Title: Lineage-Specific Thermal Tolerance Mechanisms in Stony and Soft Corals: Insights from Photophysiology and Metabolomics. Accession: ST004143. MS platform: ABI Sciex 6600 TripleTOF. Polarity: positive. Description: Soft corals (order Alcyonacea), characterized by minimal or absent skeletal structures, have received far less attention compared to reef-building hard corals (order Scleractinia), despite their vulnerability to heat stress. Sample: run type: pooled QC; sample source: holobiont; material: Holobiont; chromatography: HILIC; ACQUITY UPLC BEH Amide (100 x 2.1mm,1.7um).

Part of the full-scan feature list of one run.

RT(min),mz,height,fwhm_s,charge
2.72,609.198,1.4e7,4,1
2.72,100.076,9.7e6,17,-
2.72,698.592,8.2e6,8,1
2.72,650.225,6.1e6,4,1
2.72,311.258,4.0e6,5,-
2.72,670.526,3.5e6,4,1
2.72,631.181,2.7e6,3,-
2.72,587.467,2.6e6,5,-
2.72,591.188,2.4e6,4,-
2.72,589.483,2.1e6,4,-
2.72,928.598,2.0e6,5,-
2.72,931.539,1.9e6,3,-
2.72,447.251,1.9e6,3,-
2.72,690.533,1.5e6,3,-
2.72,652.516,1.4e6,11,-
2.72,644.230,1.4e6,8,-
2.72,934.645,1.4e6,4,-
2.72,341.135,1.4e6,22,-
2.72,199.009,1.4e6,3,-
2.72,575.503,1.3e6,3,-
2.73,682.562,1.4e7,9,1
2.73,708.578,1.3e7,7,1
2.73,295.238,9.3e6,3,-
2.73,305.134,3.4e6,11,-
2.73,640.516,3.0e6,7,1
2.73,494.177,1.7e6,17,-
2.73,932.629,1.6e6,3,-
2.73,174.995,1.6e6,29,-
2.73,664.516,1.4e6,4,-
2.74,156.984,1.3e7,29,-
2.74,115.958,8.0e6,29,-
2.74,158.981,4.0e6,30,-
2.74,276.108,3.2e6,4,-
2.74,117.955,2.9e6,28,-
2.74,198.011,1.9e6,29,-
2.74,114.091,1.4e6,18,-
2.74,173.916,1.1e6,13,-
2.74,118.086,1.1e6,14,-
2.75,440.277,8.8e6,3,-
2.75,504.405,8.1e6,3,1
2.75,234.041,6.8e6,5,-
2.75,409.292,5.2e6,2,-
2.75,302.081,2.3e6,5,-
2.75,137.059,2.2e6,5,-
2.75,502.389,2.1e6,3,-
2.75,285.242,1.7e6,8,-
2.75,361.161,1.4e6,7,-
2.75,250.015,1.3e6,4,-
2.75,638.500,1.2e6,4,-
2.75,191.154,1.2e6,15,-
2.77,371.145,6.5e6,3,-
2.77,670.561,5.7e6,15,1
2.77,454.389,1.6e6,7,-
2.77,146.081,1.4e6,17,-
2.78,422.348,6.0e6,3,1
2.78,550.351,1.9e6,3,-
2.78,324.119,1.2e6,5,-
2.79,476.374,4.2e6,3,1
2.79,676.491,3.5e6,7,1
2.79,533.198,3.4e6,3,-
2.79,459.311,1.8e6,3,-
2.79,342.129,1.8e6,5,-
2.79,80.948,1.2e6,11,-
2.80,433.182,9.0e6,9,1
2.80,519.314,6.6e6,4,1
2.80,472.343,4.5e6,3,-
2.80,113.035,3.6e6,7,-
2.80,188.128,2.9e6,3,-
2.80,548.335,2.4e6,3,-
2.80,794.647,1.4e6,14,-
2.80,358.161,1.1e6,16,-
2.81,442.389,3.4e6,3,-
2.81,141.006,1.7e6,25,-
2.81,325.078,1.4e6,3,-
2.81,409.122,1.4e6,13,-
2.81,298.274,1.3e6,4,-
2.81,410.156,1.2e6,9,-
2.81,302.135,1.1e6,4,-
2.81,108.081,1.1e6,22,-
2.82,387.140,1.3e7,3,1
2.82,313.274,7.2e6,3,-
2.82,579.282,7.2e6,3,1
2.82,448.343,6.0e6,7,1
2.82,574.326,5.0e6,3,-
2.82,226.134,4.8e6,2,-
2.82,290.269,4.5e6,3,-
2.82,595.246,2.8e6,3,-
2.82,601.264,2.2e6,3,-
2.82,539.289,1.9e6,3,-
2.82,820.667,1.6e6,7,1
2.82,466.374,1.3e6,4,-
2.83,806.652,1.8e6,5,1
2.83,378.129,1.3e6,7,-
2.84,792.635,7.7e6,6,1
2.84,446.327,3.7e6,3,-
2.84,426.358,2.8e6,3,-
2.84,265.082,1.9e6,7,-
2.85,684.576,7.2e6,14,1
2.85,311.124,5.5e6,4,-
2.85,355.114,3.6e6,4,-
2.85,778.619,2.7e6,5,1
2.85,464.215,1.7e6,3,-
2.85,256.166,1.2e6,9,-
2.86,414.358,5.5e6,3,-
2.86,168.066,2.8e6,7,-
2.86,286.092,2.8e6,3,-
2.86,240.087,2.8e6,3,-
2.88,654.532,6.3e6,17,-
2.88,245.113,5.8e6,5,1
2.88,764.603,5.1e6,6,1
2.88,156.150,4.7e6,6,-
2.88,424.343,2.6e6,3,-
2.88,329.291,2.4e6,3,-
2.88,71.717,2.3e6,3,-
2.88,636.460,1.8e6,6,1
2.88,140.034,1.7e6,15,-
2.89,548.395,1.2e7,4,1
2.89,138.043,1.1e7,5,-
2.89,279.243,1.0e7,3,1
2.89,656.546,5.8e6,5,1
2.89,159.028,5.3e6,4,-
2.89,738.587,2.1e6,9,1
2.89,750.587,2.1e6,5,1
2.89,116.071,1.7e6,14,-
2.89,154.061,1.6e6,38,-
2.89,717.061,1.2e6,15,-
2.89,550.409,1.2e6,7,-
2.90,71.606,1.1e7,3,-
2.90,335.183,9.2e6,3,-
2.90,348.287,4.5e6,3,-
2.90,221.096,4.4e6,5,-
2.90,736.572,3.7e6,5,1
2.90,607.183,3.6e6,6,1
2.90,172.133,2.6e6,3,-
2.90,660.447,2.2e6,3,-
2.90,455.348,2.2e6,3,-
2.90,71.605,2.1e6,5,-
2.90,398.327,1.6e6,3,-
2.90,291.119,1.1e6,8,-
2.91,560.359,2.7e6,6,-
2.91,711.070,2.5e6,23,-
2.91,642.436,1.9e6,3,1
2.91,628.515,1.4e6,3,-
2.91,472.193,1.3e6,4,-
2.92,386.327,4.7e6,3,-
2.92,531.375,2.5e6,11,-
2.92,642.531,1.9e6,15,1
2.93,105.070,7.1e6,5,1
2.93,122.097,2.3e6,9,-
2.93,231.098,1.4e6,5,-
2.94,397.161,1.4e7,4,1
2.94,297.185,1.3e7,4,1
2.94,384.177,1.2e7,3,1
2.94,554.235,1.1e7,3,1
2.94,520.363,9.6e6,3,1
2.94,549.220,9.1e6,3,1
2.94,429.187,8.7e6,3,1
2.94,500.395,8.3e6,3,1
2.94,508.193,8.3e6,3,1
2.94,180.102,6.9e6,3,-
2.94,337.103,5.6e6,4,-
2.94,447.197,5.3e6,3,-
2.94,790.314,5.2e6,3,1
2.94,315.195,4.7e6,4,1
2.94,400.171,4.5e6,3,-
2.94,351.119,4.5e6,4,-
2.94,522.209,3.9e6,5,-
2.94,299.201,3.7e6,4,-
2.94,535.204,3.5e6,3,-
2.94,370.161,3.5e6,3,-
2.94,633.241,3.3e6,3,-
2.94,651.250,3.3e6,4,1
2.94,804.330,3.1e6,3,-
2.94,558.230,3.0e6,3,-
2.94,267.098,2.9e6,4,-
2.94,640.235,2.8e6,4,-
2.94,410.233,2.8e6,3,-
2.94,654.251,2.7e6,4,-
2.94,382.281,2.6e6,3,-
2.94,797.309,2.6e6,4,-
2.94,298.274,2.5e6,3,-
2.94,635.257,2.4e6,3,-
2.94,811.325,2.3e6,3,-
2.94,464.167,2.3e6,3,-
2.94,672.262,2.2e6,6,-
2.94,647.257,2.2e6,3,-
2.94,378.130,2.1e6,3,-
2.94,392.145,2.1e6,3,-
2.94,674.268,2.1e6,5,-
2.94,660.252,2.0e6,3,-
2.94,414.187,1.9e6,3,-
2.94,686.277,1.9e6,4,-
2.94,353.134,1.8e6,3,-
2.94,321.156,1.8e6,4,-
2.94,323.124,1.7e6,4,-
2.94,424.171,1.7e6,3,-
2.94,365.134,1.7e6,3,-
2.94,543.230,1.7e6,13,-
2.94,277.082,1.7e6,2,-
2.94,547.214,1.6e6,4,-
2.94,525.220,1.5e6,3,-
2.94,658.246,1.5e6,5,-
2.94,309.108,1.4e6,13,-
2.94,302.135,1.3e6,3,-
2.94,349.274,1.3e6,3,-
2.94,279.174,1.3e6,12,-
2.94,561.229,1.2e6,4,-
2.94,339.155,1.2e6,7,-
2.94,251.179,1.2e6,11,-
2.94,649.272,1.1e6,5,-
2.94,432.198,1.1e6,17,-
2.95,174.124,7.8e6,3,-
2.95,372.311,4.8e6,3,-
2.95,158.118,4.2e6,3,-
2.95,356.279,2.9e6,3,-
2.95,141.139,1.6e6,7,-
2.95,517.361,1.1e6,8,-
2.96,498.379,8.6e6,3,1
2.96,329.134,6.8e6,5,-
2.96,86.060,6.4e6,9,-
2.96,321.167,4.7e6,3,-
2.96,482.348,1.5e6,4,-
2.96,358.295,1.4e6,3,-
2.96,232.118,1.3e6,5,-
2.97,474.379,1.2e7,3,1
2.97,496.364,4.6e6,4,-
2.97,301.216,3.6e6,3,-
2.97,319.227,2.7e6,3,-
2.97,338.098,2.4e6,3,-
2.97,574.467,1.4e6,4,-
2.97,712.571,1.3e6,14,-
2.99,377.155,2.2e6,4,-
2.99,368.280,1.4e6,3,-
3.00,472.364,4.2e6,3,-
3.01,524.408,6.1e6,3,1
3.01,713.067,3.6e6,15,1
3.01,115.123,3.5e6,9,-
3.01,340.047,1.7e6,18,-
3.01,157.134,1.4e6,9,-
3.01,551.062,1.4e6,13,-
3.01,419.166,1.4e6,9,-
3.01,147.067,1.2e6,17,-
3.01,597.342,1.1e6,4,-
3.01,133.968,1.1e6,20,-
3.02,568.340,1.0e7,3,1
3.02,604.372,7.9e6,4,1
3.02,563.423,6.4e6,4,-
3.02,637.369,3.2e6,4,1
3.02,140.595,2.9e6,4,-
3.02,508.376,2.1e6,5,-
3.02,612.374,2.0e6,4,-
3.02,603.363,1.8e6,4,-
3.02,553.059,1.3e6,17,-
3.02,308.170,1.1e6,3,-
3.02,274.103,1.1e6,3,-
3.02,140.591,1.1e6,4,-
3.02,200.008,1.1e6,20,-
3.02,140.718,1.1e6,3,-
3.03,178.134,1.3e7,3,-
3.03,239.186,9.1e6,3,-
3.03,538.374,8.2e6,3,1
3.03,561.366,6.4e6,4,-
3.03,336.165,2.4e6,5,-
3.03,712.068,2.3e6,14,-
3.03,347.194,1.9e6,3,-
3.03,392.191,1.7e6,3,-
3.03,509.296,1.6e6,3,-
3.03,872.076,1.5e6,5,1
3.03,554.058,1.3e6,19,-
3.03,147.092,1.3e6,32,-
3.03,140.845,1.1e6,4,-
3.03,152.983,1.0e6,23,-
3.04,503.344,5.0e6,14,1
3.04,188.128,2.6e6,3,-
3.04,544.341,2.5e6,3,-
3.04,338.050,1.6e6,23,-
3.04,710.072,1.1e6,3,-
3.04,216.087,1.1e6,19,-
3.04,709.074,1.1e6,19,-
3.05,466.352,8.6e6,3,1
3.05,446.347,4.7e6,3,-
3.05,98.984,2.4e6,2,-
3.05,102.128,2.1e6,8,-
3.05,550.373,1.9e6,5,-
3.05,552.061,1.7e6,12,-
3.06,494.361,7.2e6,3,1
3.06,464.337,6.8e6,4,1
3.06,516.390,4.9e6,4,1
3.06,177.044,1.3e6,22,-
3.07,342.264,3.9e6,4,-
3.07,179.041,1.2e6,22,-
3.08,315.119,7.6e6,4,1
3.08,480.345,6.5e6,3,1
3.08,335.183,3.2e6,3,-
3.08,504.390,2.1e6,4,-
3.08,283.092,1.9e6,3,-
3.08,462.321,1.1e6,7,-
3.10,514.374,7.5e6,4,1
3.10,493.237,3.3e6,4,1
3.10,553.258,1.2e6,5,-
3.10,522.341,1.1e6,3,-
3.11,294.316,2.3e6,5,-
3.12,512.359,8.0e6,3,1
3.12,384.177,5.8e6,3,1
3.12,433.182,5.5e6,3,1
3.12,554.235,4.8e6,3,-
3.12,144.982,4.7e6,30,-
3.12,446.348,4.5e6,3,1
3.12,488.312,4.5e6,3,-
3.12,549.219,4.4e6,5,1
3.12,324.083,3.2e6,3,-
3.12,447.197,3.1e6,3,-
3.12,231.098,2.9e6,5,-
3.12,384.149,2.6e6,7,-
3.12,444.369,2.6e6,7,-
3.12,146.980,2.0e6,25,-
3.12,504.276,2.0e6,3,-
3.12,258.097,1.9e6,3,-
3.12,558.228,1.8e6,4,-
3.12,524.276,1.5e6,3,-
3.12,353.135,1.4e6,5,-
3.12,654.251,1.4e6,7,-
3.12,572.245,1.3e6,6,-
3.12,309.108,1.2e6,4,-
3.12,543.231,1.2e6,8,-
3.12,674.269,1.2e6,5,-
3.12,647.257,1.1e6,6,-
3.12,265.082,1.1e6,11,-
3.12,272.114,1.0e6,3,-
3.13,510.343,8.0e6,3,1
3.13,452.314,7.3e6,3,1
3.13,340.248,6.7e6,3,-
3.13,502.293,3.9e6,3,1
3.13,270.156,3.2e6,3,-
3.13,361.274,2.3e6,3,-
3.13,410.232,2.1e6,3,-
3.13,488.358,2.0e6,4,-
3.13,101.035,2.0e6,88,-
3.13,804.330,2.0e6,5,-
3.13,162.077,1.9e6,50,-
3.13,442.353,1.4e6,5,-
3.13,667.274,1.4e6,4,-
3.13,811.325,1.3e6,3,-
3.13,166.072,1.3e6,10,-
3.13,579.307,1.2e6,4,-
3.13,635.256,1.2e6,6,-
3.13,660.252,1.1e6,6,-
3.13,252.904,1.1e6,4,-
3.13,686.277,1.1e6,3,-
3.13,424.171,1.0e6,5,-
3.14,268.104,1.5e7,7,1
3.14,98.071,6.9e6,51,-
3.14,275.074,3.0e6,3,-
3.14,544.340,2.2e6,4,-
3.14,129.066,2.1e6,38,-
3.14,113.071,1.8e6,88,-
3.14,174.078,1.6e6,79,-
3.14,127.073,1.5e6,26,-
3.14,172.087,1.4e6,85,-
3.14,81.045,1.3e6,54,-
3.15,175.050,4.0e6,36,-
3.15,450.200,1.4e6,3,-
3.15,432.198,1.3e6,13,-
3.15,166.098,1.1e6,62,-
3.16,576.354,8.6e6,6,1
3.16,538.424,2.5e6,3,-
3.16,467.226,2.1e6,7,-
3.16,185.082,1.7e6,80,-
3.16,123.067,1.4e6,77,-
3.16,201.113,1.3e6,11,-
3.16,212.093,1.2e6,38,-
3.16,440.337,1.1e6,4,-
3.16,438.298,1.1e6,3,-
3.16,189.088,1.1e6,13,-
3.17,361.161,1.9e6,15,-
3.17,430.353,1.5e6,5,-
3.17,438.321,1.2e6,5,-
3.17,542.325,1.1e6,3,-
3.18,177.066,1.4e7,37,1
3.18,321.167,9.3e6,3,-
3.18,363.140,8.0e6,7,1
3.18,610.432,5.1e6,3,1
3.18,462.343,4.9e6,3,1
3.18,453.210,2.8e6,3,-
3.18,480.332,2.1e6,4,-
3.18,305.719,1.9e6,3,-
3.19,524.408,7.4e6,3,1
3.19,182.140,3.3e6,3,-
3.19,97.991,2.9e6,55,-
3.19,160.097,2.1e6,20,-
3.19,299.160,2.0e6,5,-
3.19,301.042,1.9e6,4,-
3.19,418.182,1.8e6,4,-
3.19,317.019,1.8e6,3,-
3.19,409.122,1.6e6,6,-
3.19,123.040,1.2e6,5,-
3.19,402.159,1.1e6,10,-
3.21,290.123,4.3e6,3,-
3.21,277.139,2.5e6,3,-
3.21,216.123,2.4e6,5,-
